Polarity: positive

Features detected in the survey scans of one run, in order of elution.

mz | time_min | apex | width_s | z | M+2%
565.312 | 7.69 | 7.5e3 | 11 | 1 | -
536.370 | 7.69 | 7.2e3 | 3 | - | -
341.161 | 7.69 | 6.5e3 | 4 | - | -
121.100 | 7.69 | 5.0e3 | 4 | - | -
461.186 | 7.69 | 4.9e3 | 3 | - | -
645.298 | 7.69 | 4.7e3 | 18 | - | -
604.541 | 7.69 | 4.4e3 | 3 | - | -
583.324 | 7.70 | 1.2e4 | 10 | 1 | -
406.264 | 7.70 | 5.9e3 | 32 | - | -
873.544 | 7.70 | 5.4e3 | 2 | - | -
379.281 | 7.71 | 1.2e4 | 3 | 1 | -
867.534 | 7.71 | 5.1e3 | 3 | - | -
283.261 | 7.71 | 7.7e3 | 3 | - | -
401.285 | 7.71 | 4.8e3 | 5 | - | -
340.290 | 7.72 | 3.0e4 | 3 | - | -
247.241 | 7.72 | 2.2e4 | 3 | 1 | -
441.251 | 7.72 | 8.1e3 | 3 | 1 | -
401.278 | 7.72 | 4.5e3 | 3 | - | -
429.296 | 7.72 | 3.0e4 | 3 | 1 | -
537.340 | 7.72 | 2.9e4 | 18 | - | -
623.315 | 7.72 | 2.1e4 | 14 | - | -
363.268 | 7.72 | 6.2e3 | 3 | 2 | -
407.315 | 7.73 | 3.2e4 | 3 | 1 | -
353.265 | 7.73 | 1.7e4 | 3 | - | -
415.234 | 7.73 | 1.1e4 | 3 | 1 | -
185.115 | 7.73 | 8.9e3 | 32 | - | -
350.256 | 7.74 | 5.5e3 | 3 | - | -
485.360 | 7.74 | 4.8e3 | 3 | - | -
205.634 | 7.74 | 4.3e3 | 3 | - | -
239.234 | 7.74 | 5.0e3 | 3 | - | -
359.240 | 7.76 | 5.0e3 | 10 | - | -
762.602 | 7.78 | 9.7e3 | 3 | - | -
628.511 | 7.78 | 5.6e3 | 2 | - | -
492.342 | 7.78 | 7.4e3 | 3 | - | -
229.142 | 7.78 | 6.1e3 | 3 | - | -
889.521 | 7.78 | 5.0e3 | 12 | - | -
280.098 | 7.78 | 4.2e3 | 3 | - | -
554.318 | 7.79 | 6.3e3 | 3 | 1 | -
867.541 | 7.79 | 6.1e3 | 15 | - | -
369.337 | 7.79 | 5.9e3 | 3 | 1 | -
706.579 | 7.79 | 4.1e3 | 3 | - | -
210.127 | 7.79 | 1.1e4 | 3 | - | -
229.139 | 7.79 | 6.3e3 | 9 | - | -
425.213 | 7.79 | 5.6e3 | 8 | - | -
574.382 | 7.80 | 2.9e4 | 3 | 1 | -
427.304 | 7.80 | 7.5e3 | 51 | - | -
538.484 | 7.80 | 6.8e3 | 3 | 1 | -
584.472 | 7.80 | 4.9e3 | 3 | - | -
166.104 | 7.80 | 4.6e3 | 13 | - | -
256.263 | 7.80 | 4.2e3 | 3 | - | -
762.588 | 7.80 | 1.0e4 | 3 | - | -
513.502 | 7.80 | 7.0e3 | 3 | 1 | -
331.262 | 7.81 | 2.6e4 | 3 | 1 | -
375.227 | 7.81 | 2.1e4 | 3 | - | -
387.182 | 7.81 | 6.3e3 | 3 | 1 | 36
438.504 | 7.81 | 5.3e3 | 3 | 1 | -
104.106 | 7.82 | 7.6e3 | 7 | - | -
796.596 | 7.82 | 4.2e3 | 2 | - | -
376.275 | 7.82 | 2.4e4 | 3 | 2 | -
441.251 | 7.82 | 2.1e4 | 3 | 1 | -
283.265 | 7.82 | 1.8e4 | 2 | - | -
385.261 | 7.82 | 8.8e3 | 3 | 2 | -
554.419 | 7.82 | 8.7e3 | 2 | 2 | -
227.627 | 7.82 | 7.5e3 | 3 | 2 | -
822.467 | 7.82 | 6.2e3 | 3 | 1 | -
395.351 | 7.82 | 6.1e3 | 4 | 1 | -
368.285 | 7.82 | 6.0e3 | 3 | 2 | -
540.445 | 7.82 | 4.9e3 | 3 | 1 | -
386.259 | 7.82 | 4.4e3 | 2 | - | -
580.332 | 7.83 | 7.5e3 | 4 | - | -
518.359 | 7.83 | 7.5e3 | 4 | 1 | -
626.394 | 7.83 | 6.5e3 | 25 | 1 | -
362.236 | 7.83 | 5.2e3 | 17 | - | -
501.376 | 7.84 | 4.5e3 | 3 | - | -
578.419 | 7.84 | 3.2e4 | 4 | 1 | -
494.316 | 7.84 | 8.9e3 | 29 | - | -
583.326 | 7.84 | 4.7e3 | 7 | - | -
496.419 | 7.84 | 4.2e3 | 3 | - | -
351.226 | 7.85 | 1.6e4 | 3 | 1 | -
600.399 | 7.85 | 1.4e4 | 3 | 1 | -
141.984 | 7.85 | 3.3e4 | 25 | - | -
199.187 | 7.86 | 9.3e3 | 102 | - | -
289.250 | 7.86 | 8.5e3 | 3 | - | -
457.350 | 7.87 | 4.8e3 | 4 | 1 | -
559.130 | 7.87 | 1.7e4 | 3 | 1 | 33
371.100 | 7.87 | 1.1e4 | 3 | 1 | 21
355.068 | 7.87 | 9.5e3 | 3 | 1 | -
98.961 | 7.89 | 1.7e4 | 23 | - | -
460.282 | 7.89 | 4.7e3 | 6 | - | -
835.606 | 7.89 | 4.1e3 | 3 | - | -
165.990 | 7.89 | 1.0e4 | 68 | - | -
762.589 | 7.89 | 9.9e3 | 4 | - | -
665.464 | 7.89 | 7.9e3 | 58 | - | -
100.956 | 7.89 | 6.9e3 | 24 | - | -
236.073 | 7.89 | 5.4e3 | 2 | - | -
100.510 | 7.89 | 5.3e3 | 22 | - | -
488.358 | 7.90 | 3.1e4 | 73 | - | -
167.987 | 7.90 | 4.5e3 | 23 | - | -
91.505 | 7.90 | 1.5e4 | 23 | - | -
796.587 | 7.90 | 5.4e3 | 3 | - | -
341.303 | 7.90 | 5.1e3 | 10 | - | -
186.981 | 7.91 | 6.6e3 | 23 | - | -
445.336 | 7.91 | 4.1e3 | 22 | - | -
621.439 | 7.91 | 1.1e4 | 43 | - | -
489.361 | 7.92 | 8.1e3 | 73 | - | -
236.070 | 7.92 | 5.6e3 | 2 | - | -
229.142 | 7.93 | 7.4e3 | 5 | - | -
140.996 | 7.93 | 1.4e4 | 27 | - | -
627.540 | 7.93 | 6.1e3 | 4 | - | -
184.985 | 7.94 | 1.5e4 | 23 | 1 | -
99.513 | 7.94 | 1.2e4 | 22 | - | -
328.320 | 7.94 | 5.6e3 | 3 | - | -
428.334 | 7.94 | 7.2e3 | 8 | - | -
143.959 | 7.95 | 9.5e3 | 24 | - | -
562.386 | 7.95 | 7.4e3 | 3 | 1 | -
472.363 | 7.95 | 6.1e3 | 13 | - | -
142.988 | 7.95 | 5.6e3 | 24 | - | -
217.104 | 7.95 | 8.2e3 | 24 | - | -
867.541 | 7.95 | 8.2e3 | 21 | 1 | -
604.435 | 7.96 | 5.6e3 | 5 | 1 | -
460.276 | 7.96 | 4.4e3 | 3 | - | -
825.479 | 7.96 | 4.2e3 | 32 | - | -
626.402 | 7.96 | 5.5e3 | 6 | - | -
322.346 | 7.97 | 9.1e3 | 4 | 1 | -
536.405 | 7.98 | 8.9e3 | 3 | - | -
667.562 | 7.98 | 5.5e3 | 4 | - | -
516.576 | 7.98 | 5.1e3 | 3 | - | -
494.763 | 7.98 | 5.0e3 | 2 | - | -
473.300 | 7.98 | 1.1e4 | 4 | 1 | -
166.105 | 7.98 | 5.9e3 | 9 | - | -
111.020 | 7.98 | 4.5e3 | 29 | - | -
236.070 | 7.99 | 6.0e3 | 8 | - | -
558.385 | 7.99 | 4.1e3 | 2 | - | -
194.153 | 8.00 | 1.7e4 | 109 | - | -
371.224 | 8.00 | 5.1e3 | 4 | - | -
125.985 | 8.01 | 2.6e4 | 1 | - | -
284.296 | 8.01 | 2.0e4 | 2 | - | -
332.333 | 8.01 | 1.5e4 | 2 | - | -
256.264 | 8.01 | 1.2e4 | 2 | - | -
393.213 | 8.01 | 1.1e4 | 1 | - | -
241.882 | 8.01 | 8.8e3 | 3 | - | -
366.375 | 8.01 | 7.4e3 | 1 | - | -
496.369 | 8.01 | 2.2e4 | 6 | 1 | -
520.612 | 8.01 | 1.2e4 | 3 | - | -
518.354 | 8.01 | 1.0e4 | 6 | 1 | -
387.198 | 8.01 | 9.1e3 | 3 | 1 | -
584.405 | 8.01 | 5.8e3 | 3 | - | -
315.268 | 8.01 | 5.6e3 | 2 | - | -
499.315 | 8.01 | 4.8e3 | 4 | - | -
564.339 | 8.02 | 1.7e4 | 3 | 1 | -
562.419 | 8.02 | 1.2e4 | 4 | - | -
445.228 | 8.02 | 5.8e3 | 3 | - | -
769.583 | 8.02 | 5.2e3 | 4 | - | -
812.605 | 8.02 | 1.0e4 | 21 | - | -
762.602 | 8.03 | 1.2e4 | 29 | - | -
466.534 | 8.03 | 5.0e3 | 3 | 1 | -
400.304 | 8.03 | 4.4e3 | 56 | - | -
422.299 | 8.03 | 4.1e3 | 7 | - | -
422.305 | 8.03 | 4.2e3 | 2 | - | -
540.533 | 8.04 | 2.2e4 | 3 | 1 | -
229.142 | 8.04 | 8.5e3 | 3 | - | -
561.412 | 8.04 | 6.1e3 | 4 | - | -
445.338 | 8.04 | 4.1e3 | 3 | - | -
577.414 | 8.04 | 1.4e4 | 53 | - | -
428.336 | 8.04 | 5.0e3 | 3 | - | -
772.611 | 8.05 | 4.1e3 | 22 | - | -
627.533 | 8.06 | 5.2e3 | 13 | 1 | -
184.073 | 8.06 | 1.8e4 | 51 | - | -
354.285 | 8.06 | 7.1e3 | 43 | - | -
550.422 | 8.06 | 5.7e3 | 23 | - | -
104.106 | 8.08 | 7.9e3 | 6 | - | -
560.405 | 8.08 | 2.6e4 | 6 | 1 | -
582.368 | 8.08 | 8.8e3 | 18 | - | -
772.521 | 8.08 | 4.9e3 | 3 | - | -
395.221 | 8.09 | 3.3e4 | 3 | 1 | 37
354.194 | 8.09 | 7.3e3 | 1 | - | -
393.219 | 8.09 | 6.4e3 | 3 | 1 | -
372.290 | 8.09 | 5.0e3 | 7 | - | -
349.183 | 8.09 | 4.3e3 | 55 | - | -
889.525 | 8.09 | 1.1e4 | 21 | 1 | 16
769.579 | 8.09 | 1.0e4 | 3 | - | -
305.159 | 8.09 | 4.2e3 | 8 | - | -
625.392 | 8.10 | 2.3e4 | 12 | - | -
220.023 | 8.10 | 4.3e3 | 8 | - | -
588.434 | 8.13 | 5.2e3 | 4 | - | -
568.374 | 8.13 | 2.8e4 | 4 | 1 | 5
339.183 | 8.14 | 1.4e4 | 5 | 1 | 32
610.419 | 8.14 | 1.0e4 | 3 | 1 | -
846.529 | 8.14 | 8.9e3 | 7 | 1 | -
783.071 | 8.14 | 6.7e3 | 3 | - | -
483.277 | 8.14 | 6.3e3 | 3 | 1 | -
772.500 | 8.14 | 5.7e3 | 4 | 1 | -
824.532 | 8.14 | 4.8e3 | 7 | - | -
670.422 | 8.14 | 4.7e3 | 11 | - | -
337.105 | 8.14 | 4.7e3 | 28 | - | -
599.502 | 8.14 | 4.5e3 | 14 | 1 | -
405.261 | 8.14 | 3.2e4 | 73 | - | -
796.584 | 8.14 | 3.2e4 | 3 | 1 | -
725.830 | 8.14 | 3.1e4 | 3 | 1 | -
872.535 | 8.14 | 2.7e4 | 7 | 1 | 18
701.558 | 8.14 | 2.4e4 | 16 | 1 | -
856.576 | 8.14 | 2.4e4 | 3 | 1 | -
854.563 | 8.14 | 2.3e4 | 3 | 1 | -
481.267 | 8.14 | 2.1e4 | 6 | 1 | -
850.550 | 8.14 | 2.0e4 | 7 | 1 | 22
740.543 | 8.14 | 1.9e4 | 3 | - | -
792.563 | 8.14 | 1.9e4 | 3 | - | -
818.597 | 8.14 | 1.8e4 | 4 | 1 | -
745.477 | 8.14 | 1.6e4 | 3 | 1 | 23
681.575 | 8.14 | 1.6e4 | 3 | 1 | -
802.537 | 8.14 | 1.3e4 | 3 | - | -
798.541 | 8.14 | 1.1e4 | 19 | - | -
858.593 | 8.14 | 8.0e3 | 3 | - | -
840.581 | 8.14 | 8.0e3 | 4 | 1 | -
805.065 | 8.14 | 6.4e3 | 3 | - | -
283.261 | 8.14 | 6.1e3 | 3 | - | -
808.873 | 8.14 | 5.4e3 | 3 | - | -
638.454 | 8.14 | 5.2e3 | 3 | - | -
700.488 | 8.14 | 5.2e3 | 3 | - | -
900.565 | 8.14 | 5.1e3 | 6 | - | -
465.235 | 8.14 | 4.6e3 | 2 | - | -
764.543 | 8.14 | 4.4e3 | 4 | - | -
795.624 | 8.14 | 4.4e3 | 4 | - | -
814.569 | 8.15 | 3.1e4 | 3 | 1 | -
820.523 | 8.15 | 2.0e4 | 7 | 1 | 28
741.537 | 8.15 | 1.9e4 | 3 | 1 | 14
380.208 | 8.15 | 1.7e4 | 4 | 1 | 39
816.579 | 8.15 | 1.7e4 | 3 | 1 | -
794.587 | 8.15 | 1.7e4 | 3 | - | -
666.479 | 8.15 | 1.6e4 | 6 | - | -
742.532 | 8.15 | 1.4e4 | 6 | 1 | -
301.075 | 8.15 | 9.9e3 | 12 | 1 | -
848.542 | 8.15 | 8.3e3 | 7 | 1 | -
860.611 | 8.15 | 7.9e3 | 4 | 1 | -
771.498 | 8.15 | 6.6e3 | 7 | - | -
327.224 | 8.15 | 5.6e3 | 4 | - | -
898.550 | 8.15 | 5.3e3 | 7 | 1 | -
739.563 | 8.15 | 4.8e3 | 3 | - | -
639.492 | 8.15 | 4.8e3 | 11 | 1 | -
461.297 | 8.15 | 4.6e3 | 4 | 1 | -
813.564 | 8.15 | 4.4e3 | 3 | - | -
744.559 | 8.15 | 8.4e3 | 25 | - | -
261.130 | 8.15 | 7.8e3 | 26 | - | -
626.393 | 8.15 | 7.5e3 | 13 | 1 | -
378.208 | 8.15 | 7.0e3 | 5 | 1 | -
247.241 | 8.15 | 6.3e3 | 4 | - | -
876.570 | 8.15 | 6.0e3 | 7 | - | -
305.154 | 8.15 | 4.5e3 | 3 | - | -
414.271 | 8.15 | 4.5e3 | 11 | - | -
651.564 | 8.16 | 1.0e4 | 3 | 1 | 11
363.251 | 8.16 | 8.1e3 | 5 | - | -
713.445 | 8.16 | 6.4e3 | 37 | - | -
364.261 | 8.16 | 4.3e3 | 9 | - | -
612.436 | 8.18 | 1.5e4 | 4 | 1 | -
719.627 | 8.18 | 5.3e3 | 4 | 1 | -
236.070 | 8.19 | 6.9e3 | 14 | - | -
512.503 | 8.19 | 5.7e3 | 5 | - | -
158.153 | 8.19 | 4.2e3 | 39 | - | -
590.451 | 8.20 | 1.6e4 | 4 | 1 | 11
665.470 | 8.20 | 6.0e3 | 7 | - | -
236.073 | 8.20 | 6.0e3 | 5 | - | -
136.021 | 8.20 | 6.0e3 | 65 | - | -
220.026 | 8.20 | 5.0e3 | 14 | - | -
766.565 | 8.20 | 1.4e4 | 17 | - | -
792.582 | 8.20 | 6.0e3 | 13 | - | -
787.600 | 8.21 | 1.2e4 | 19 | - | -
774.607 | 8.21 | 5.4e3 | 13 | - | -
310.311 | 8.21 | 3.1e4 | 4 | 1 | -
351.287 | 8.22 | 8.0e3 | 2 | 1 | -
473.301 | 8.23 | 3.3e4 | 3 | 1 | -
451.317 | 8.23 | 2.1e4 | 3 | 1 | -
494.563 | 8.23 | 9.3e3 | 4 | 1 | -
383.203 | 8.23 | 1.2e4 | 20 | - | -
494.568 | 8.23 | 9.1e3 | 3 | 1 | -
343.286 | 8.25 | 6.0e3 | 10 | - | -
229.142 | 8.25 | 9.5e3 | 3 | - | -
354.284 | 8.25 | 7.8e3 | 32 | 1 | -
548.378 | 8.26 | 4.6e3 | 7 | 1 | -
730.524 | 8.26 | 6.7e3 | 11 | - | -
359.240 | 8.27 | 7.4e3 | 56 | - | -
166.105 | 8.28 | 7.1e3 | 33 | - | -
336.326 | 8.29 | 1.2e4 | 3 | 1 | -
311.314 | 8.29 | 5.2e3 | 10 | - | -
610.577 | 8.29 | 4.5e3 | 4 | 1 | -
516.383 | 8.29 | 4.1e3 | 6 | - | -
428.335 | 8.30 | 5.9e3 | 25 | - | -
568.430 | 8.30 | 4.3e3 | 3 | 1 | -
340.229 | 8.31 | 1.1e4 | 3 | 1 | -
229.139 | 8.31 | 1.0e4 | 11 | - | -
399.250 | 8.31 | 6.6e3 | 12 | - | -
236.073 | 8.33 | 6.0e3 | 7 | - | -
217.104 | 8.33 | 8.9e3 | 60 | - | -
149.082 | 8.33 | 5.0e3 | 50 | - | -
406.265 | 8.34 | 6.3e3 | 21 | - | -
165.113 | 8.35 | 4.3e3 | 57 | - | -
312.091 | 8.36 | 5.2e3 | 4 | 1 | -
341.304 | 8.37 | 1.1e4 | 3 | 1 | -
685.434 | 8.38 | 1.5e4 | 11 | - | -
633.150 | 8.39 | 5.5e3 | 2 | 1 | 44
425.214 | 8.40 | 9.5e3 | 44 | - | -
357.137 | 8.40 | 8.0e3 | 72 | 1 | -
686.438 | 8.40 | 6.3e3 | 12 | - | -
248.055 | 8.40 | 4.3e3 | 6 | - | -
220.023 | 8.41 | 4.9e3 | 5 | 1 | -
229.142 | 8.42 | 1.0e4 | 3 | - | -
299.139 | 8.43 | 6.9e3 | 3 | 1 | -
663.453 | 8.43 | 2.9e4 | 12 | - | -
708.507 | 8.43 | 2.2e4 | 14 | 1 | -
522.596 | 8.43 | 1.2e4 | 3 | 1 | -
776.584 | 8.45 | 5.3e3 | 3 | - | -
732.553 | 8.46 | 3.0e4 | 11 | 1 | -
737.514 | 8.46 | 5.4e3 | 3 | 1 | -
788.618 | 8.46 | 4.2e3 | 11 | - | -
688.535 | 8.48 | 1.8e4 | 4 | 1 | 11
693.487 | 8.48 | 8.8e3 | 4 | 1 | 9
472.362 | 8.48 | 4.2e3 | 9 | - | -
236.070 | 8.49 | 6.2e3 | 10 | - | -
644.509 | 8.50 | 2.0e4 | 4 | 1 | -
649.462 | 8.50 | 1.4e4 | 4 | 1 | 8
284.297 | 8.51 | 2.7e4 | 2 | - | -
167.994 | 8.51 | 7.3e3 | 2 | - | -
382.318 | 8.51 | 6.4e3 | 1 | - | -
311.313 | 8.51 | 4.6e3 | 2 | - | -
132.053 | 8.51 | 4.5e3 | 3 | - | -
785.585 | 8.51 | 2.4e4 | 27 | - | -
247.167 | 8.51 | 4.9e3 | 12 | 1 | -
561.412 | 8.52 | 3.2e4 | 4 | 1 | 6
605.438 | 8.52 | 2.6e4 | 3 | 1 | -
600.483 | 8.52 | 2.1e4 | 4 | 1 | 7
556.456 | 8.52 | 1.7e4 | 4 | 1 | 8
229.139 | 8.52 | 9.6e3 | 20 | - | -
261.130 | 8.52 | 8.8e3 | 23 | - | -
427.303 | 8.52 | 6.0e3 | 12 | - | -
584.489 | 8.52 | 5.1e3 | 5 | 1 | -
517.386 | 8.52 | 2.2e4 | 4 | - | -
473.361 | 8.52 | 8.8e3 | 4 | 1 | -
512.429 | 8.52 | 6.6e3 | 3 | 1 | -
540.464 | 8.52 | 5.0e3 | 4 | 1 | -
220.023 | 8.56 | 5.4e3 | 3 | 1 | 12
118.122 | 8.58 | 7.7e3 | 6 | - | -
150.101 | 8.59 | 4.8e3 | 159 | - | -
413.474 | 8.59 | 1.5e4 | 2 | 1 | -
149.023 | 8.59 | 1.3e4 | 4 | - | -
429.239 | 8.59 | 6.0e3 | 3 | 1 | 13
248.055 | 8.59 | 4.6e3 | 5 | - | -
229.142 | 8.61 | 8.7e3 | 3 | - | -
118.064 | 8.64 | 6.0e3 | 4 | - | -
248.055 | 8.64 | 4.7e3 | 9 | - | -
550.628 | 8.65 | 7.4e3 | 5 | 1 | 10
305.157 | 8.65 | 4.2e3 | 40 | - | -
234.040 | 8.65 | 2.1e4 | 123 | 1 | -
261.133 | 8.65 | 8.6e3 | 2 | - | -
220.026 | 8.66 | 6.1e3 | 6 | - | -
755.537 | 8.66 | 4.7e3 | 7 | - | -
459.301 | 8.66 | 8.3e3 | 3 | 1 | 13
733.548 | 8.68 | 4.6e3 | 2 | - | -
185.113 | 8.69 | 5.4e3 | 3 | - | -
118.124 | 8.71 | 5.9e3 | 3 | - | -
620.435 | 8.71 | 6.9e3 | 14 | - | -
220.026 | 8.75 | 5.6e3 | 3 | - | -
185.114 | 8.75 | 4.9e3 | 18 | - | -
321.315 | 8.75 | 8.9e3 | 3 | - | -
261.130 | 8.75 | 7.0e3 | 30 | - | -
581.369 | 8.78 | 4.5e3 | 4 | - | -
781.552 | 8.81 | 8.4e3 | 32 | - | -
312.325 | 8.83 | 1.1e4 | 4 | 1 | -
136.020 | 8.85 | 4.6e3 | 10 | - | -
229.142 | 8.86 | 5.9e3 | 7 | - | -
441.297 | 8.87 | 4.4e3 | 7 | - | -
560.501 | 8.87 | 1.7e4 | 7 | 1 | 7
220.023 | 8.98 | 4.5e3 | 2 | - | -
209.202 | 9.00 | 2.1e4 | 3 | - | -
280.097 | 9.00 | 9.8e3 | 2 | - | -
167.992 | 9.00 | 5.5e3 | 1 | - | -
310.307 | 9.00 | 4.8e3 | 2 | - | -
488.358 | 9.02 | 6.0e3 | 52 | - | -
785.585 | 9.10 | 5.4e3 | 22 | - | -
532.388 | 9.19 | 5.2e3 | 6 | - | -
537.336 | 9.24 | 5.2e3 | 8 | - | -
532.381 | 9.28 | 5.5e3 | 13 | - | -
102.090 | 9.29 | 4.2e3 | 44 | - | -
784.582 | 9.33 | 8.4e3 | 19 | - | -
185.114 | 9.37 | 4.8e3 | 27 | - | -
220.026 | 9.40 | 4.7e3 | 5 | - | -
429.372 | 9.45 | 1.7e4 | 3 | 1 | 6
279.092 | 9.45 | 9.0e3 | 33 | - | -
220.023 | 9.46 | 5.1e3 | 32 | 1 | -
229.142 | 9.48 | 6.7e3 | 3 | - | -
332.334 | 9.50 | 1.5e4 | 2 | - | -
312.327 | 9.50 | 1.0e4 | 3 | - | -
280.096 | 9.50 | 8.2e3 | 1 | - | -
167.992 | 9.50 | 6.3e3 | 1 | - | -
147.931 | 9.52 | 1.7e4 | 72 | - | -
149.930 | 9.52 | 1.6e4 | 75 | - | -
166.104 | 9.52 | 7.3e3 | 70 | - | -
532.384 | 9.52 | 5.8e3 | 33 | - | -
149.081 | 9.52 | 4.7e3 | 110 | - | -
123.090 | 9.55 | 1.3e4 | 146 | - | -
136.020 | 9.55 | 5.2e3 | 96 | - | -
236.070 | 9.55 | 4.7e3 | 5 | - | -
